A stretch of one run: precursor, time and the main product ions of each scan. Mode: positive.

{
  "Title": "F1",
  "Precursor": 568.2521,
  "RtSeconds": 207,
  "moz": [169.1213,197.1139,186.1096,129.0930,328.1983,284.1023,338.1084,183.1363,155.0690,120.0715],
  "i": [100,50,41,37,32,27,26,24,23,22]
}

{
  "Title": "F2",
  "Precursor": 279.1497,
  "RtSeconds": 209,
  "moz": [120.0723,86.0900,166.0754,130.0553,103.0466,121.0707,146.0487,124.0769,131.0383,260.0690],
  "i": [100,74,18,14,14,9,9,7,7,7]
}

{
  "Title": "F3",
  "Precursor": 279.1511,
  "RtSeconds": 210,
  "moz": [86.0905,120.0718,231.0959,130.0554,186.0779,175.0732,131.0395,91.0477,203.1068,121.0739],
  "i": [100,77,48,31,22,20,16,13,13,12]
}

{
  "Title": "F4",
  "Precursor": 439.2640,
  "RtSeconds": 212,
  "moz": [183.1381,211.1317,229.1413,326.1867,120.0739,328.2023,116.0632,184.1421,86.0905,169.1242],
  "i": [100,62,37,22,13,10,10,9,8,8]
}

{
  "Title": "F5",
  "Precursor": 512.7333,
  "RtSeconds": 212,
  "moz": [253.1144,156.0671,136.0668,183.1378,120.0737,235.1041,217.1209,155.0723,110.0632,337.2025],
  "i": [100,86,57,54,53,50,45,43,43,42]
}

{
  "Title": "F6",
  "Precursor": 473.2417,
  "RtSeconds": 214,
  "moz": [263.1199,360.1669,183.1363,211.1302,264.1229,120.0721,217.1178,229.1391,86.0904,201.1089],
  "i": [100,60,47,33,27,24,18,15,12,12]
}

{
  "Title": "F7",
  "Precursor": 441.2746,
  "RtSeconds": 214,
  "moz": [183.1368,211.1307,120.0718,169.1221,229.1388,326.1835,197.1147,342.2120,136.0663,86.0904],
  "i": [100,54,49,25,21,16,16,15,11,10]
}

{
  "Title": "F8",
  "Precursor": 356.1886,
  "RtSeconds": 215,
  "moz": [197.1130,129.0559,86.0895,132.0927,84.0376,120.0715,198.1158,169.1194,246.0658,136.0658],
  "i": [100,53,44,22,17,12,11,11,9,8]
}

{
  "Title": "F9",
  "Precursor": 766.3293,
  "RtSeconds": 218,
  "moz": [227.0892,116.0627,226.1409,155.1078,245.1015,169.1232,197.1163,744.3362,129.0941,217.1207],
  "i": [100,73,70,68,58,56,50,50,47,44]
}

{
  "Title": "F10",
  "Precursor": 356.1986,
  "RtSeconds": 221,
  "moz": [86.0918,197.1180,132.0934,129.0960,84.0390,120.0739,283.0409,136.0662,110.0616,239.0194],
  "i": [100,90,69,39,34,33,30,27,24,21]
}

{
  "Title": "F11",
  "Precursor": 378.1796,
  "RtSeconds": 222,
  "moz": [120.0737,310.1301,265.0998,378.1805,130.0568,301.1262,86.0940,292.1251,282.1310,200.1214],
  "i": [100,42,37,37,27,22,21,19,18,17]
}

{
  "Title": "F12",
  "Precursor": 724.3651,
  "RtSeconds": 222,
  "moz": [480.2571,337.2064,365.2000,724.3638,183.1402,481.2596,252.1224,155.0744,217.1228,245.1164],
  "i": [100,93,89,54,30,24,23,22,21,20]
}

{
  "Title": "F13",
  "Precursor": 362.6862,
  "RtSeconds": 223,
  "moz": [217.1223,116.0643,155.0737,245.1161,183.1403,120.0743,252.1224,127.0805,218.1254,240.1578],
  "i": [100,89,62,50,43,38,24,23,22,13]
}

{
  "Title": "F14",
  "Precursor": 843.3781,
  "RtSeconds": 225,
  "moz": [843.3783,169.1277,744.3130,189.0760,120.0731,244.1159,841.4131,544.2515,129.0950,263.1271],
  "i": [100,7,6,6,5,5,5,5,5,5]
}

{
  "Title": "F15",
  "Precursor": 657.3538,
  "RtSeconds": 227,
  "moz": [360.1694,263.1233,361.1718,199.1320,171.1387,264.1256,459.2285,197.1167,169.1229,195.1012],
  "i": [100,42,18,14,7,7,4,4,3,3]
}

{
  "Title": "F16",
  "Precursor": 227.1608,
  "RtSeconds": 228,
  "moz": [154.1500,114.0842,86.0901,182.0730,98.0892,199.1678,182.1405,113.0278,227.1606,225.1276],
  "i": [100,58,57,48,34,28,26,25,24,22]
}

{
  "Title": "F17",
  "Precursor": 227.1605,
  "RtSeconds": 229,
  "moz": [154.1479,86.0902,182.0723,114.0848,182.1426,227.1608,98.0897,199.1683,114.0325,174.9762],
  "i": [100,62,38,34,27,26,25,20,18,18]
}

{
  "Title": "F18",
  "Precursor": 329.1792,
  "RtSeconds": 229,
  "moz": [171.1379,199.1316,120.0724,263.1217,280.1818,169.1232,197.1159,172.1423,298.1894,296.1765],
  "i": [100,60,40,36,19,17,14,13,9,8]
}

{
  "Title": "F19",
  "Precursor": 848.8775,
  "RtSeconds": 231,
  "moz": [341.1628,244.1158,474.1815,684.3083,342.1654,263.1248,363.1561,147.0701,245.1171,226.1063],
  "i": [100,43,18,16,13,12,9,8,8,6]
}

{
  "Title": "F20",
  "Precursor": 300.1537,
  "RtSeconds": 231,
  "moz": [130.0579,131.0606,238.1165,159.0834,132.0737,103.0469,240.0523,142.0567,146.0490,86.0903],
  "i": [100,15,13,9,8,6,6,6,6,6]
}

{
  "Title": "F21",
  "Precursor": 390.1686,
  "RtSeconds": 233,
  "moz": [120.0701,130.0549,231.0936,197.1126,84.0364,186.0770,166.0733,86.0891,121.0723,132.0903],
  "i": [100,19,17,14,14,13,12,9,9,8]
}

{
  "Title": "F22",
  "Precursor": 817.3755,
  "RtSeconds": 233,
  "moz": [351.1729,379.1646,478.2235,266.0918,183.1335,817.3756,450.2330,263.1171,352.1760,120.0715],
  "i": [100,62,50,49,48,47,41,28,25,24]
}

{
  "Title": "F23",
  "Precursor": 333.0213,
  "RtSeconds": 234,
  "moz": [333.0192,120.0649,213.0445,331.1692,155.9910,315.1284,223.0495,217.0988,225.0537,151.1066],
  "i": [100,25,16,15,15,15,12,12,12,11]
}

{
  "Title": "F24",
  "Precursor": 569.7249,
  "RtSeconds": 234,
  "moz": [263.1065,211.1177,333.0214,183.1258,155.0622,159.0707,130.0338,197.1019,256.1099,240.1409],
  "i": [100,49,45,43,35,24,20,20,20,19]
}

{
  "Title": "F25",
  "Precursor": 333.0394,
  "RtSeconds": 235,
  "moz": [333.0390,331.1829,188.1272,110.0610,157.0652,86.0892,107.0363,316.0646,130.0573,304.0425],
  "i": [100,31,27,22,18,18,17,17,16,16]
}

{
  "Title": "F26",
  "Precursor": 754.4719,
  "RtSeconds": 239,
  "moz": [360.2032,296.2065,197.1351,263.1476,361.2056,395.2759,754.4713,169.1391,297.2095,367.2807],
  "i": [100,39,31,24,23,13,12,12,7,6]
}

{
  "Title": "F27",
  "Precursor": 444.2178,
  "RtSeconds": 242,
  "moz": [116.0655,155.0748,136.0696,245.1176,120.0750,233.1183,217.1240,183.1428,261.1114,337.2076],
  "i": [100,76,61,51,50,45,44,39,30,22]
}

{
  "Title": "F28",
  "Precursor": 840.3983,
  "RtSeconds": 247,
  "moz": [341.1740,226.1136,244.1238,434.1935,209.0880,342.1747,115.0830,406.1985,531.2424,198.1213],
  "i": [100,41,40,33,25,18,16,16,16,15]
}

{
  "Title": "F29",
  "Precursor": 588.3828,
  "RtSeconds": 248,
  "moz": [245.1326,183.1521,217.1375,211.1480,358.2164,120.0826,588.3821,324.2328,86.0975,295.1480],
  "i": [100,72,65,58,41,36,22,20,20,17]
}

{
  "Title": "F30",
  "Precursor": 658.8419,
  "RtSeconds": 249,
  "moz": [360.1793,263.1304,183.1443,211.1378,361.1825,382.1608,120.0768,264.1359,86.0940,129.0972],
  "i": [100,96,95,43,34,22,20,19,15,14]
}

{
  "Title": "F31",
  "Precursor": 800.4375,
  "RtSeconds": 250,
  "moz": [229.1469,362.1696,572.2997,249.0907,800.4406,459.2192,439.2770,573.3022,544.3054,221.0947],
  "i": [100,61,54,44,43,28,26,21,20,16]
}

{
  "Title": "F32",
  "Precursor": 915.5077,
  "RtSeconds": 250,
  "moz": [915.5067,147.1065,437.1904,246.1730,169.1265,409.1969,130.0818,211.1388,86.0928,263.1331],
  "i": [100,39,29,23,23,20,19,19,17,16]
}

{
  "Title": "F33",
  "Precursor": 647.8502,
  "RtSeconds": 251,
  "moz": [263.1300,360.1794,183.1434,361.1815,541.2791,211.1366,197.1212,264.1340,523.2670,312.1802],
  "i": [100,80,20,18,17,16,12,12,12,11]
}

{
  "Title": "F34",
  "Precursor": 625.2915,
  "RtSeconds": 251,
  "moz": [622.0065,623.0095,351.1901,539.9869,266.1045,183.1440,379.1822,477.9699,399.1519,256.1351],
  "i": [100,31,20,16,13,12,9,6,6,6]
}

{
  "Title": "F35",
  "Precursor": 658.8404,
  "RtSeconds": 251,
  "moz": [360.1779,245.1056,263.1305,183.1437,361.1791,298.1641,397.2296,120.0769,496.2968,211.1384],
  "i": [100,92,81,36,27,25,25,25,21,21]
}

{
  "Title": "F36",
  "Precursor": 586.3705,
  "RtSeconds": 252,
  "moz": [263.1443,211.1487,183.1530,264.1477,324.2338,120.0827,129.1041,586.3716,212.1512,217.1369],
  "i": [100,52,51,15,13,13,12,12,11,8]
}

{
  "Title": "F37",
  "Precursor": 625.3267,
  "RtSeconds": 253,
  "moz": [622.0410,623.0422,540.0159,477.9967,393.9792,558.0263,455.9945,351.2078,541.0186,413.9858],
  "i": [100,44,15,7,5,5,4,4,4,3]
}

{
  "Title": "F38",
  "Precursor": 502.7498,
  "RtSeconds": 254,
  "moz": [120.0826,429.2154,502.7515,407.2018,429.7171,407.7039,287.1439,358.6758,420.2065,323.1728],
  "i": [100,83,64,64,40,37,29,26,25,25]
}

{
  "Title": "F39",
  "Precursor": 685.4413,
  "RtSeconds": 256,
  "moz": [211.1487,183.1533,245.1339,441.3162,217.1383,324.2346,231.1756,685.4400,342.1881,455.2729],
  "i": [100,93,78,52,49,46,35,31,29,26]
}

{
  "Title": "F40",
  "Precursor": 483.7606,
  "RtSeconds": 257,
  "moz": [169.1310,197.1260,263.1349,296.1919,360.1852,395.2586,409.2014,140.0688,310.1351,381.2064],
  "i": [100,98,93,66,54,48,30,27,27,25]
}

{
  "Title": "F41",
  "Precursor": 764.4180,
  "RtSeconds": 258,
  "moz": [764.4177,665.3510,666.3542,552.2678,619.3498,213.1211,360.1841,506.2647,647.3377,620.3517],
  "i": [100,15,5,4,4,2,2,2,2,2]
}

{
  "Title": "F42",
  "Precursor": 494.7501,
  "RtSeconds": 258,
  "moz": [169.1314,382.1655,263.1336,481.2334,120.0790,310.1334,197.1247,188.0648,292.1227,409.1984],
  "i": [100,75,54,51,41,35,33,32,31,30]
}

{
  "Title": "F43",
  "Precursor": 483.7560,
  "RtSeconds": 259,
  "moz": [169.1301,263.1331,197.1241,296.1892,360.1821,140.0661,310.1315,395.2542,409.1978,292.1228],
  "i": [100,92,84,77,46,41,30,28,25,22]
}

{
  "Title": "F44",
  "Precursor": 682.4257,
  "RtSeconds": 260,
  "moz": [185.1646,183.1503,229.1556,211.1449,231.1695,510.8024,213.1603,86.0961,404.7258,511.3011],
  "i": [100,87,83,80,71,64,55,46,45,38]
}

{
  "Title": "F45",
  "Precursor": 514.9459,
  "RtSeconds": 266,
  "moz": [183.1484,211.1437,352.1745,451.2440,473.2561,401.7113,429.2254,120.0794,477.2492,86.0949],
  "i": [100,49,48,44,32,29,26,26,25,22]
}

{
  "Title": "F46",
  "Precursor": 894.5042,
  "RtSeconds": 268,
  "moz": [169.1332,437.2008,211.1434,409.2099,550.2822,183.1487,338.1339,213.1600,324.2280,205.1175],
  "i": [100,95,68,61,53,52,49,47,46,45]
}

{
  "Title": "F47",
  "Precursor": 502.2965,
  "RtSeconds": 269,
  "moz": [263.1402,183.1491,120.0797,197.1297,169.1359,211.1443,360.1911,296.1927,308.1938,230.1089],
  "i": [100,56,54,51,34,32,29,25,23,22]
}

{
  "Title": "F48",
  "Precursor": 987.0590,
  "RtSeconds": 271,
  "moz": [245.1133,583.3220,827.4254,246.1168,342.1787,455.2598,828.4240,360.1935,584.3201,136.0739],
  "i": [100,30,22,14,12,12,12,12,10,8]
}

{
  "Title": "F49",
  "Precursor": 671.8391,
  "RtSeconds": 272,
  "moz": [623.3104,671.8337,536.2774,183.1489,623.8186,229.1529,615.2980,601.3078,614.8073,600.3048],
  "i": [100,68,47,46,45,43,41,38,32,31]
}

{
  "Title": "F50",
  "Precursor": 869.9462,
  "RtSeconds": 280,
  "moz": [869.9475,592.9461,861.4359,861.9379,749.9083,860.9423,820.4137,169.1306,862.4363,750.4148],
  "i": [100,6,6,5,5,5,5,4,4,3]
}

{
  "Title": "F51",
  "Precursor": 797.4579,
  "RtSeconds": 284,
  "moz": [797.4597,86.0945,211.1442,747.9270,183.1488,136.0793,120.0799,284.1380,84.0779,393.2507],
  "i": [100,14,12,12,10,9,8,8,8,8]
}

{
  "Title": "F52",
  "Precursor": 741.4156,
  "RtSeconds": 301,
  "moz": [283.1074,380.1597,255.1136,493.2406,381.1626,284.1092,227.1189,465.2488,231.1709,256.1139],
  "i": [100,80,49,24,18,17,14,13,11,7]
}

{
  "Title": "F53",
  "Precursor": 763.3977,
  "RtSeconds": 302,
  "moz": [763.3999,463.2892,646.3219,129.1039,618.3294,120.0827,665.3359,745.3870,110.0707,136.0775],
  "i": [100,19,16,14,13,13,12,11,10,9]
}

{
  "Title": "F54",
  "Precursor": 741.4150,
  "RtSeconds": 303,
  "moz": [380.1609,283.1067,136.0771,494.2531,255.1150,284.1126,129.1043,256.1128,493.2438,240.1324],
  "i": [100,79,41,41,40,36,28,24,23,22]
}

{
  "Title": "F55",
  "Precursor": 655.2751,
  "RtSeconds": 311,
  "moz": [655.2749,596.2585,229.1111,120.0825,215.1360,110.0682,173.1307,129.1023,169.0645,463.1187],
  "i": [100,3,2,2,2,2,1,1,1,1]
}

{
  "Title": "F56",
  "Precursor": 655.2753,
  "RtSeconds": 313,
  "moz": [655.2740,596.2598,129.1024,136.0750,157.1300,402.1867,598.2720,487.1221,175.0970,228.1507],
  "i": [100,7,7,6,4,4,3,3,3,3]
}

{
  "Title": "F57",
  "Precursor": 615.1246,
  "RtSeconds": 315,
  "moz": [319.0574,320.0598,129.1020,304.0327,133.1024,157.0602,104.0525,226.1194,360.0884,363.0663],
  "i": [100,15,6,5,4,4,4,4,4,3]
}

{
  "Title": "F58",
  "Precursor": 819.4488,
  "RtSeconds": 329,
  "moz": [819.4501,129.1007,361.0737,215.1369,199.1063,120.0813,102.0523,159.0624,240.1319,197.1331],
  "i": [100,32,26,26,26,23,22,21,20,19]
}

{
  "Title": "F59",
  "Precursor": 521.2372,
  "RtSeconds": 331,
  "moz": [362.1505,263.0805,309.0850,291.0758,281.0935,264.0900,390.1477,310.0915,110.0754,363.1551],
  "i": [100,63,62,50,36,24,17,16,15,14]
}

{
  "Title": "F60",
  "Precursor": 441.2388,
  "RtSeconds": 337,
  "moz": [441.2388,311.1791,367.2067,423.2233,301.1192,213.0592,305.0115,339.1674,172.9807,126.0596],
  "i": [100,16,12,11,11,10,9,9,9,9]
}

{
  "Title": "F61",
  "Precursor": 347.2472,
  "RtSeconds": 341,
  "moz": [347.2466,105.0691,103.0552,243.1835,84.9630,345.1999,308.9073,140.0719,251.0770,269.2078],
  "i": [100,76,14,12,9,8,7,7,7,7]
}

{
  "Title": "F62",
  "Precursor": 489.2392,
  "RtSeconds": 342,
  "moz": [489.2369,359.1763,318.8990,98.9928,358.8769,409.3548,109.0319,399.8303,99.0640,86.0955],
  "i": [100,23,17,15,15,15,14,14,14,14]
}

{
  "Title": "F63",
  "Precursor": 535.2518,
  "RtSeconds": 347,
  "moz": [376.1642,263.0825,309.0866,291.0770,281.0930,377.1666,310.0910,291.1210,404.1592,259.1240],
  "i": [100,94,89,57,42,41,21,17,16,15]
}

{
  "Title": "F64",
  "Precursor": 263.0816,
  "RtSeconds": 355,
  "moz": [167.0608,185.0709,140.0506,168.0636,186.0738,141.0516,136.9308,188.9227,170.9160,195.0522],
  "i": [100,58,34,18,17,12,10,10,7,6]
}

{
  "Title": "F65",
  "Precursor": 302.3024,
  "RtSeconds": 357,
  "moz": [302.3039,182.0782,210.2182,91.0536,111.1217,232.9591,110.0994,260.9449,228.0967,172.9571],
  "i": [100,17,16,14,13,12,11,11,11,11]
}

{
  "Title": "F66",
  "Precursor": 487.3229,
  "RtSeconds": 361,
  "moz": [487.3238,445.2789,263.0576,321.9198,173.1374,411.8518,161.9712,414.1708,251.0187,403.2221],
  "i": [100,8,5,4,4,4,4,3,3,3]
}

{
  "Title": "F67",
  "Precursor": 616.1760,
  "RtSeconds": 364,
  "moz": [616.1763,557.1616,558.1623,614.1799,555.1741,447.1755,186.0753,438.1928,195.2038,299.1348],
  "i": [100,32,21,9,8,8,7,6,6,6]
}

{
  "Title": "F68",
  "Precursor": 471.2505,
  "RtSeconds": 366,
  "moz": [431.2172,311.2582,447.1815,195.0034,413.2058,429.1717,448.1845,432.2179,228.9783,192.9598],
  "i": [100,64,54,31,17,14,12,11,10,9]
}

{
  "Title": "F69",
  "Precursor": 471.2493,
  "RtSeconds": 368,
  "moz": [431.2180,311.2570,413.2065,447.1812,432.2182,195.0043,312.2610,120.9656,448.1874,429.1688],
  "i": [100,60,26,25,24,13,11,9,9,8]
}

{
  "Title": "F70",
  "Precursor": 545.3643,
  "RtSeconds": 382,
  "moz": [545.3653,445.2598,503.3133,325.2709,461.1935,445.2535,274.0894,445.2345,267.2086,282.0785],
  "i": [100,12,9,8,5,5,5,4,4,4]
}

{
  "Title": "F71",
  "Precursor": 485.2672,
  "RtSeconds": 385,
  "moz": [445.2327,325.2739,461.1966,195.0027,443.1871,427.2211,462.1995,446.2350,120.9657,210.9691],
  "i": [100,54,53,20,15,14,12,11,9,8]
}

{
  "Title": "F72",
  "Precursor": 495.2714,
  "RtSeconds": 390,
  "moz": [495.2712,437.2009,325.2747,493.2562,167.9801,174.0963,394.2492,135.1215,187.1346,120.0793],
  "i": [100,7,7,4,4,2,2,2,2,2]
}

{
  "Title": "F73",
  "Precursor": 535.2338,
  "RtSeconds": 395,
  "moz": [461.1958,289.1768,462.1983,228.9781,136.9294,533.3805,535.2332,190.9631,463.2039,210.9697],
  "i": [100,67,45,36,35,26,24,23,23,21]
}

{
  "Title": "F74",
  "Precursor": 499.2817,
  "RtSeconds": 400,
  "moz": [459.2469,339.2905,195.0031,120.9664,325.2738,441.2373,475.2117,460.2496,379.2793,476.2140],
  "i": [100,40,25,25,24,22,20,13,12,8]
}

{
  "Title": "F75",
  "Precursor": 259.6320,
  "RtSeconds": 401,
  "moz": [136.9322,184.0982,154.9400,118.9204,192.9570,190.9631,183.0929,172.9535,252.9482,210.9795],
  "i": [100,49,49,38,32,28,18,18,16,14]
}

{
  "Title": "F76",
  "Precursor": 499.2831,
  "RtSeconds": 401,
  "moz": [459.2476,339.2884,325.2712,441.2345,460.2523,140.0672,189.0888,195.0014,497.2890,496.2804],
  "i": [100,36,26,25,14,13,12,11,11,11]
}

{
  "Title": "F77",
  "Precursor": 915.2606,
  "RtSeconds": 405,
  "moz": [294.2413,295.2420,644.0122,294.2994,645.0143,129.1014,296.2491,289.1774,128.0325,129.1235],
  "i": [100,22,14,3,3,2,2,2,2,1]
}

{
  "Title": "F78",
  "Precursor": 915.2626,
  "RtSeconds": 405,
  "moz": [294.2410,295.2434,644.0114,645.0012,821.3346,86.0973,599.2467,338.0938,529.2608,93.0424],
  "i": [100,21,16,4,4,3,3,3,3,3]
}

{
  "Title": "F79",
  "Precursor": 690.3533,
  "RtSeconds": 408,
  "moz": [690.3504,688.3655,639.3830,639.8830,688.6974,688.0275,640.3871,687.3438,495.2628,147.1142],
  "i": [100,36,26,20,14,12,12,10,8,8]
}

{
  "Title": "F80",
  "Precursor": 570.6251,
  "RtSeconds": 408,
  "moz": [570.6223,536.6470,536.9801,537.3129,495.2551,155.0737,537.9846,541.9592,529.3138,277.1023],
  "i": [100,46,42,39,30,25,24,24,22,19]
}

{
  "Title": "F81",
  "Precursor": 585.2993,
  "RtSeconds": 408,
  "moz": [585.2997,551.3194,551.9888,551.6572,583.6253,277.0983,552.3273,133.0850,291.2296,271.1478],
  "i": [100,57,32,31,29,21,18,16,15,15]
}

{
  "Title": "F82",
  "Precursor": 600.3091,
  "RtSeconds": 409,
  "moz": [600.3063,565.9991,566.3270,566.6632,551.3286,566.9927,277.0957,551.8323,251.0830,146.0974],
  "i": [100,80,70,54,33,30,30,27,23,20]
}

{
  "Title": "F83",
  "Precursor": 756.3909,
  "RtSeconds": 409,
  "moz": [756.3901,705.9261,705.4196,706.4232,753.3835,754.3802,706.9222,690.3430,753.8871,713.4063],
  "i": [100,29,25,14,11,7,6,6,6,4]
}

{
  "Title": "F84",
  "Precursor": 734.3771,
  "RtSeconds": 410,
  "moz": [734.3780,683.4056,683.9087,684.4066,133.0853,591.5331,731.8641,592.5297,247.2051,731.3676],
  "i": [100,29,27,21,13,9,7,6,6,6]
}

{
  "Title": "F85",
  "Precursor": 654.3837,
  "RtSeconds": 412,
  "moz": [654.3824,617.3793,133.0877,495.2642,451.2332,652.3787,188.1060,624.7015,652.7095,149.0963],
  "i": [100,10,8,8,7,7,7,7,6,6]
}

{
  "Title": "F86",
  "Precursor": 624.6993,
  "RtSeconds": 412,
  "moz": [622.0288,623.0319,624.6970,540.0062,477.9890,558.0160,475.9938,393.9709,413.9767,351.9598],
  "i": [100,19,19,13,6,4,4,3,3,3]
}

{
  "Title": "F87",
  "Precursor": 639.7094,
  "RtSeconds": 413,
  "moz": [639.7073,637.7003,133.0859,407.2043,247.2083,637.3618,177.1126,495.2538,595.3485,451.2309],
  "i": [100,9,7,6,5,5,5,4,4,4]
}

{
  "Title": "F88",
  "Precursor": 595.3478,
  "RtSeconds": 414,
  "moz": [595.3466,593.6762,593.3415,89.0579,133.0860,247.2040,407.2032,121.0642,451.2300,144.0755],
  "i": [100,13,9,7,6,5,4,4,4,4]
}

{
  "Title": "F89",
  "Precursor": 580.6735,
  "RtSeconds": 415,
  "moz": [580.6708,578.6656,579.0002,133.0855,121.0638,451.2289,407.2036,247.2043,495.2561,177.1127],
  "i": [100,11,11,8,7,6,5,4,4,3]
}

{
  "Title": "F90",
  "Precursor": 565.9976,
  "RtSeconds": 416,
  "moz": [565.9950,563.9874,564.3255,133.0859,121.0659,407.2021,451.2302,247.2082,102.0673,89.0598],
  "i": [100,17,14,10,8,7,7,5,4,4]
}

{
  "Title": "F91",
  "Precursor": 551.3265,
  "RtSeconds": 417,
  "moz": [551.3257,549.3199,549.6511,451.2330,121.0648,133.0870,89.0597,177.1120,407.2080,507.2858],
  "i": [100,14,13,9,8,8,7,6,5,5]
}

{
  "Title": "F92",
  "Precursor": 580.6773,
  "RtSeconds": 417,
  "moz": [580.6732,579.0013,301.1455,578.6646,451.2306,407.2054,133.0873,536.9811,247.2111,144.0789],
  "i": [100,13,12,11,11,11,10,9,8,8]
}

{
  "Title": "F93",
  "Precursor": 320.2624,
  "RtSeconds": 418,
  "moz": [320.2602,257.1483,107.0851,249.1025,97.1009,215.0268,91.0661,241.1783,105.0744,212.0919],
  "i": [100,21,18,15,15,14,14,13,12,12]
}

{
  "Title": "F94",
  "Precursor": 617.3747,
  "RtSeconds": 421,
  "moz": [617.3734,320.2590,540.0100,247.2090,133.0876,321.2628,451.2291,615.3661,407.2036,301.1400],
  "i": [100,18,4,3,3,3,3,2,2,2]
}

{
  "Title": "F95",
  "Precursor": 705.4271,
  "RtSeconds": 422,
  "moz": [705.4255,247.2077,89.0610,121.0654,133.0882,703.4137,124.0814,639.3765,177.1148,702.4145],
  "i": [100,3,2,2,2,2,2,2,2,2]
}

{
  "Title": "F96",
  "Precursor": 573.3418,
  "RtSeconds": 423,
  "moz": [573.3423,301.1394,121.0624,89.0576,297.2415,147.0792,177.1118,551.3154,570.6678,375.1909],
  "i": [100,12,10,8,6,6,5,5,5,5]
}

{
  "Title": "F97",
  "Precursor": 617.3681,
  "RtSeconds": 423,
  "moz": [617.3668,320.2558,321.2609,540.0031,615.0342,614.6951,133.0846,337.1020,615.3657,558.0124],
  "i": [100,47,11,9,9,7,7,7,6,5]
}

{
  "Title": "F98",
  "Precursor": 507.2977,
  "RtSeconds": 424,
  "moz": [507.3042,144.0743,505.2974,271.1501,136.0722,133.0833,215.1015,407.1969,505.7893,171.0626],
  "i": [100,10,8,7,7,6,6,6,6,6]
}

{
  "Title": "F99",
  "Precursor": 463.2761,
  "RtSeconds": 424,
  "moz": [287.1453,121.0671,460.2662,111.0431,233.0702,271.1482,171.0593,229.1065,127.0333,317.1601],
  "i": [100,92,77,72,69,66,65,61,60,59]
}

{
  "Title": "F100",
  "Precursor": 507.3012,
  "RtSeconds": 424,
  "moz": [504.2920,171.0610,136.0756,249.0917,320.2557,223.1043,165.0622,479.2492,339.2886,381.1824],
  "i": [100,60,59,46,42,40,37,37,35,35]
}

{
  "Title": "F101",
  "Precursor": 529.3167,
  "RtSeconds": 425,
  "moz": [529.3159,301.1432,247.2080,133.1001,121.0974,81.0706,302.1446,83.0479,122.0675,263.0458],
  "i": [100,37,24,19,17,17,16,16,15,15]
}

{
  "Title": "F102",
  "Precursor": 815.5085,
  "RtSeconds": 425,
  "moz": [815.5108,242.1443,144.0786,500.8849,774.3959,124.0798,558.9439,726.3776,749.9404,301.1444],
  "i": [100,1,1,1,1,1,1,1,1,1]
}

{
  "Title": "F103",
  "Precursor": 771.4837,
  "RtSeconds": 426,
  "moz": [771.4851,195.0028,292.2373,769.4914,734.4539,575.4889,101.0505,196.0091,734.9390,551.3002],
  "i": [100,5,1,1,1,1,1,1,1,1]
}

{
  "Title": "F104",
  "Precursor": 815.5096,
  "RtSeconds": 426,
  "moz": [815.5104,385.1914,779.4717,86.1010,574.6232,705.9056,509.2259,713.0767,813.9446,811.5563],
  "i": [100,2,2,1,1,1,1,1,1,1]
}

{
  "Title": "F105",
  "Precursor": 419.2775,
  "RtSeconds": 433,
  "moz": [419.2762,293.1352,136.0740,357.2258,339.2193,171.0600,112.0564,359.2500,79.0518,148.1010],
  "i": [100,11,5,5,4,4,3,3,3,3]
}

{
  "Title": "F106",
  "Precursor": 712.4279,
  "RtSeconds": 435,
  "moz": [712.4276,164.0093,437.2099,163.0458,262.2216,411.2575,129.0536,415.2158,357.2294,248.1266],
  "i": [100,8,8,7,7,7,7,7,6,6]
}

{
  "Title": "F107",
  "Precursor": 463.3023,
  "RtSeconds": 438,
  "moz": [463.3008,337.1572,352.2504,111.0434,215.0923,95.0881,328.1849,461.2639,184.9355,159.0898],
  "i": [100,8,8,6,4,4,3,3,3,3]
}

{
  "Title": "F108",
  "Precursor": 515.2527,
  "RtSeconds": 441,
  "moz": [515.2532,331.2265,332.2265,277.2086,334.2697,166.0497,512.3186,513.2420,127.0000,109.0996],
  "i": [100,9,4,3,2,2,2,2,2,2]
}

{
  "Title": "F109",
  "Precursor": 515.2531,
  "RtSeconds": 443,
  "moz": [515.2532,331.2228,332.2292,513.3284,291.1941,365.7216,225.0656,133.0887,405.2024,117.0540],
  "i": [100,11,7,5,4,3,3,3,3,3]
}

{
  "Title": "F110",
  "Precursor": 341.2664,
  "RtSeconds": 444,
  "moz": [341.2644,296.2961,159.0973,175.0181,201.0913,86.0992,300.0515,100.0737,197.0915,306.8769],
  "i": [100,26,20,14,14,14,14,13,13,13]
}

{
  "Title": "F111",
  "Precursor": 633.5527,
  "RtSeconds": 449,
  "moz": [322.2711,334.2707,337.1052,323.2762,335.2771,337.1566,336.2811,335.1272,336.1273,183.1440],
  "i": [100,99,29,26,22,12,11,10,9,8]
}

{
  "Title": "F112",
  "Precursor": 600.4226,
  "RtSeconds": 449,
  "moz": [301.1410,300.2875,322.2730,302.1450,323.2724,297.2354,144.0643,303.2321,463.2754,299.1568],
  "i": [100,63,48,27,16,12,10,9,7,7]
}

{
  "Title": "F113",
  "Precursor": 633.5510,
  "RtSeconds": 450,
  "moz": [334.2707,322.2715,335.2742,337.1028,323.2727,321.2417,335.1211,355.2185,336.2478,490.3699],
  "i": [100,81,22,20,19,17,14,14,10,9]
}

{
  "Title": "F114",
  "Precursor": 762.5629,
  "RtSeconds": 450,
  "moz": [463.2806,464.2872,322.2712,285.1880,265.2650,286.1396,198.9735,176.0409,464.3597,321.2380],
  "i": [100,25,19,7,6,5,5,5,5,5]
}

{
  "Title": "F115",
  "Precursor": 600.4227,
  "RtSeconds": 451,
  "moz": [301.1422,322.2726,323.2725,295.2055,302.1396,297.1773,297.2435,335.2667,168.0022,321.2361],
  "i": [100,48,28,20,16,14,12,12,11,11]
}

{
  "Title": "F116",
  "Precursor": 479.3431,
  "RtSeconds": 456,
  "moz": [479.3446,366.2615,367.2695,461.3362,218.9374,343.2216,153.0994,136.0613,317.2504,437.0910],
  "i": [100,61,16,15,12,12,10,10,10,10]
}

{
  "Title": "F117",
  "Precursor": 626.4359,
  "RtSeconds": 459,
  "moz": [623.0297,348.2864,301.1408,624.0318,624.3804,349.2891,622.0165,623.3779,542.0060,559.0177],
  "i": [100,92,81,48,29,16,16,14,14,12]
}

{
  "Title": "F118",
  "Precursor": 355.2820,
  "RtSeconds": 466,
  "moz": [355.2809,303.1855,285.1696,267.1653,280.2918,286.1800,278.9024,289.2180,304.1922,230.1392],
  "i": [100,35,19,13,13,12,12,12,12,11]
}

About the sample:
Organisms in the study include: Staphylococcus aureus, Staphylococcus haemolyticus, Acinetobacter pittii, Pantoea conspicua
Acquired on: maXis
Study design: Bacterial isolates from the International Space Station were extracted with 50% methanol and profiled by C18 LC-MS/MS in positive mode. The study pairs metabolomic data with metagenomes of each isolate. Runs include isolate samples, solvent and resuspension buffer blanks.
Sample: material: bacterial isolate extract; extract: 50% methanol; method: C18 reversed phase, positive mode, maXis Impact
Dataset: Metabolome vs Metagenome Project
Tags: Bacteria, ISS
